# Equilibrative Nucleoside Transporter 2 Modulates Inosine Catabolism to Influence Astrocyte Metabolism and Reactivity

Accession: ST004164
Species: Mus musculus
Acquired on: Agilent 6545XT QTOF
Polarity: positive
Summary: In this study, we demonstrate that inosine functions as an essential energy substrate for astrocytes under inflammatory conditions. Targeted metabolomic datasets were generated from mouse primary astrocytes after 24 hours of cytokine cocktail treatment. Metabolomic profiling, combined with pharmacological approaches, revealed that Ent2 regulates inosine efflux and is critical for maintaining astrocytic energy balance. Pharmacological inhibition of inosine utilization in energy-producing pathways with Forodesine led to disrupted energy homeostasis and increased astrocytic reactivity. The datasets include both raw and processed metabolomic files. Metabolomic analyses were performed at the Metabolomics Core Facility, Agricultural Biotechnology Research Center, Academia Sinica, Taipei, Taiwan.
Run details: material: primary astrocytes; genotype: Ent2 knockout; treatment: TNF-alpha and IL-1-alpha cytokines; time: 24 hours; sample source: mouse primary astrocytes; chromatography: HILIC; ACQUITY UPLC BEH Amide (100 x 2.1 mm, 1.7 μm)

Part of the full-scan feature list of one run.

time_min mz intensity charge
3.75 140.937 3.0e2 -
3.76 614.846 3.7e2 -
3.77 1004.753 6.1e2 -
3.78 1002.755 7.0e2 -
3.78 1102.729 4.6e2 -
3.78 710.824 8.7e2 -
3.78 906.777 7.8e2 -
3.79 790.828 1.3e3 -
3.79 792.827 7.5e2 -
3.79 986.780 7.1e2 -
3.80 498.897 1.3e3 -
3.80 220.941 1.3e3 -
3.80 596.875 1.2e3 -
3.84 1187.000 6.8e2 1
3.84 974.006 3.8e2 -
3.85 1171.027 9.1e2 -
3.85 966.021 3.3e2 -
3.86 1089.025 1.2e3 -
3.86 981.994 4.1e2 -
3.86 933.005 3.8e2 -
3.87 1022.996 1.3e3 1
3.87 948.979 1.1e3 -
3.87 1104.998 1.1e3 1
3.87 866.977 7.9e2 -
3.87 1112.984 3.9e2 -
3.88 784.975 1.5e3 -
3.88 702.972 1.5e3 -
3.88 718.946 1.5e3 -
3.88 800.949 1.3e3 -
3.88 620.969 1.1e3 -
3.88 882.951 1.1e3 -
3.88 964.954 1.1e3 -
3.88 1128.958 4.1e2 -
3.88 456.964 1.4e3 -
3.88 734.919 1.4e3 -
3.88 890.938 1.0e3 -
3.88 816.922 9.8e2 -
3.88 898.925 9.7e2 -
3.88 972.942 7.7e2 -
3.88 374.962 7.0e2 -
3.89 750.893 9.8e2 -
3.89 660.903 9.5e2 -
3.89 758.880 8.8e2 -
3.89 742.908 8.5e2 -
3.89 390.936 8.1e2 -
3.89 824.910 7.9e2 -
3.89 906.911 7.4e2 -
3.89 832.896 7.4e2 -
3.89 914.899 6.6e2 -
3.89 840.883 5.8e2 -
3.89 922.885 5.6e2 -
3.89 938.861 5.3e2 -
3.89 856.857 5.0e2 -
3.90 488.912 1.4e3 -
3.90 586.888 1.3e3 -
3.90 398.922 1.2e3 -
3.90 578.902 1.1e3 -
3.90 496.899 9.6e2 -
3.90 668.892 9.2e2 -
3.90 676.877 8.5e2 -
3.90 766.868 6.4e2 -
3.90 774.854 6.4e2 -
3.90 692.852 5.4e2 -
3.90 482.923 4.4e2 -
3.90 782.842 4.3e2 -
3.90 790.828 4.3e2 -
3.90 564.925 3.9e2 -
3.91 234.917 1.5e3 -
3.91 504.885 1.2e3 -
3.91 146.926 1.1e3 -
3.91 220.941 8.7e2 -
3.91 512.872 7.6e2 -
3.91 602.862 7.3e2 -
3.91 594.875 6.9e2 -
3.91 318.917 6.8e2 -
3.91 326.905 6.3e2 -
3.91 684.865 6.0e2 -
3.91 406.908 5.9e2 -
3.91 528.904 5.1e2 -
3.91 258.935 4.9e2 -
3.91 430.928 4.4e2 -
3.91 708.826 4.2e2 -
3.91 700.839 3.8e2 -
3.91 342.878 3.6e2 -
3.92 78.956 1.5e3 -
3.92 332.894 1.2e3 -
3.92 610.849 7.8e2 -
3.92 528.846 6.8e2 -
3.92 430.871 6.4e2 -
3.92 414.896 5.9e2 -
3.92 266.922 5.2e2 -
3.92 520.860 4.5e2 -
3.92 84.964 4.4e2 -
3.92 422.883 4.2e2 -
3.92 626.823 3.7e2 -
3.93 348.868 1.0e3 -
3.93 446.901 5.8e2 -
3.93 544.820 5.2e2 -
3.93 462.875 5.0e2 -
3.93 544.878 4.4e2 -
3.93 618.836 4.0e2 -
3.93 486.836 3.9e2 -
3.93 356.854 3.3e2 -
3.93 96.928 7.3e2 -
3.93 446.845 6.6e2 -
3.93 282.896 6.1e2 -
3.93 404.832 4.0e2 -
3.93 151.951 3.7e2 -
3.93 536.833 2.9e2 -
3.93 325.908 2.6e2 -
3.94 364.842 1.1e3 -
3.94 224.986 7.5e2 -
3.94 422.105 7.2e2 -
3.94 165.966 6.6e2 -
3.94 380.815 6.2e2 -
3.94 250.891 4.6e2 -
3.94 375.097 4.4e2 -
3.94 274.909 3.3e2 -
3.95 462.817 4.3e2 -
3.95 298.870 3.6e2 -
3.95 420.808 3.5e2 -
3.96 266.865 7.3e2 -
3.97 306.857 4.7e2 -
3.98 322.831 8.2e2 -
3.98 350.933 3.6e2 -
3.99 282.838 9.6e2 -
3.99 444.767 3.1e2 -
3.99 260.943 2.8e2 -
4.00 388.802 4.1e2 -
4.01 228.995 4.3e2 -
4.01 227.187 3.6e2 -
4.01 366.907 3.5e2 -
4.03 244.969 7.2e2 -
4.03 142.142 3.4e2 -
4.03 143.154 3.4e2 -
4.05 460.742 3.6e2 -
4.05 261.174 3.2e2 -
4.06 338.805 8.9e2 -
4.06 86.060 7.8e2 -
4.06 101.060 7.3e2 -
4.06 385.127 3.7e2 -
4.06 56.049 3.7e2 -
4.07 404.776 7.2e2 -
4.11 236.929 4.5e2 -
4.13 252.904 8.4e2 -
4.13 268.878 5.0e2 -
4.13 198.973 4.1e2 -
4.13 352.859 3.0e2 -
4.13 575.148 3.9e2 -
4.14 199.036 1.2e3 -
4.14 399.042 8.9e2 -
4.14 361.086 7.7e2 -
4.14 207.206 7.0e2 -
4.14 561.153 6.7e2 -
4.14 657.141 4.7e2 -
4.14 1067.369 3.4e2 -
4.15 523.198 1.1e3 -
4.15 240.099 6.6e2 -
4.15 306.088 4.7e2 -
4.15 258.974 4.0e2 -
4.15 545.179 3.6e2 -
4.16 283.109 1.0e3 -
4.16 80.974 5.6e2 -
4.16 71.073 5.4e2 -
4.16 321.066 4.3e2 -
4.17 384.065 8.4e2 -
4.17 441.089 4.6e2 -
4.18 448.073 1.2e3 -
4.18 404.130 9.3e2 -
4.18 464.046 5.1e2 -
4.18 386.119 4.0e2 -
4.18 184.937 4.0e2 -
4.19 228.927 1.1e3 -
4.19 200.911 6.3e2 -
4.19 426.111 5.1e2 -
4.19 56.049 3.4e2 -
4.20 244.901 9.2e2 -
4.20 102.091 4.0e2 -
4.20 212.952 3.1e2 -
4.22 276.191 1.0e3 -
4.22 269.233 4.1e2 -
4.22 375.097 3.7e2 -
4.22 100.075 4.8e2 -
4.23 238.044 4.1e2 -
4.24 576.063 1.2e3 -
4.24 140.126 2.5e2 -
4.26 96.080 8.0e2 -
4.26 560.089 3.9e2 -
4.27 83.060 1.1e3 -
4.27 253.201 6.9e2 -
4.27 124.087 6.0e2 -
4.27 268.877 3.2e2 -
4.27 291.974 9.5e2 -
4.27 195.002 9.4e2 -
4.27 276.000 9.0e2 -
4.27 130.049 4.1e2 -
4.27 81.913 3.9e2 -
4.27 254.018 3.2e2 -
4.27 332.146 3.1e2 -
4.27 111.075 2.5e2 -
